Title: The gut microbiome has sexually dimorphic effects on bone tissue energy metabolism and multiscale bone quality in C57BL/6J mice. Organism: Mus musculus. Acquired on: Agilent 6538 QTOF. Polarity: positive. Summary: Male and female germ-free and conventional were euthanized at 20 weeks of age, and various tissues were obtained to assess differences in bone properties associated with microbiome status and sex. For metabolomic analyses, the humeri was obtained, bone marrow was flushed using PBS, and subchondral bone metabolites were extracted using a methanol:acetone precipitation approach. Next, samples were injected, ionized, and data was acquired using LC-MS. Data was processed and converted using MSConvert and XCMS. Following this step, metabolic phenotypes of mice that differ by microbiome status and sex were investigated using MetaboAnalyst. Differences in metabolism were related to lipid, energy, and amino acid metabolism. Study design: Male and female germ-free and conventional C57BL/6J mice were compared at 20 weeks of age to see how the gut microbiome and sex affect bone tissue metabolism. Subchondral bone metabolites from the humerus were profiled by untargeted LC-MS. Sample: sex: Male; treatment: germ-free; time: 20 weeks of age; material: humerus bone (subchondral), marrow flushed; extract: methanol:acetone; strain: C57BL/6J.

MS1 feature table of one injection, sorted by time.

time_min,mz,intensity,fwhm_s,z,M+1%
7.04,104.951,3.4e3,10,-,-
7.04,254.866,1.6e3,15,-,-
7.07,494.319,3.2e3,7,-,-
7.07,305.148,2.1e3,7,-,-
7.07,236.830,1.9e3,11,-,-
7.09,102.088,2.4e3,8,-,-
7.11,138.965,2.1e3,30,-,-
7.14,158.959,1.8e3,19,-,-
7.14,107.070,1.6e3,10,-,-
7.16,506.353,5.4e3,5,-,-
7.16,113.939,4.8e3,19,-,-
7.16,425.224,3.2e3,7,-,-
7.16,132.928,2.1e3,19,-,-
7.20,111.962,2.4e3,8,-,-
7.20,158.946,1.8e3,11,-,-
7.20,124.229,1.8e3,14,-,-
7.23,175.118,4.8e3,37,-,-
7.23,124.160,3.2e3,29,-,-
7.23,125.964,2.3e3,7,-,-
7.25,133.964,3.0e3,61,-,-
7.25,124.175,2.1e3,112,-,-
7.27,100.998,1.4e3,11,-,-
7.29,220.854,3.6e3,15,-,-
7.32,439.900,5.1e3,7,3,51
7.32,197.891,2.9e3,82,-,-
7.32,124.222,1.5e3,12,-,-
7.32,1259.932,1.2e3,10,-,-
7.34,645.875,2.3e3,5,-,-
7.34,172.938,2.0e3,11,-,-
7.34,172.856,2.0e3,10,-,-
7.34,334.841,1.9e3,68,-,-
7.36,110.941,4.4e3,57,-,-
7.36,124.249,1.8e3,11,-,-
7.36,125.134,1.3e3,25,-,-
7.39,166.133,3.4e3,8,-,-
7.41,221.874,2.5e3,37,-,-
7.41,257.242,1.8e3,18,-,-
7.41,214.136,1.5e3,10,-,-
7.43,149.935,3.0e3,97,-,-
7.43,162.939,2.2e3,93,-,-
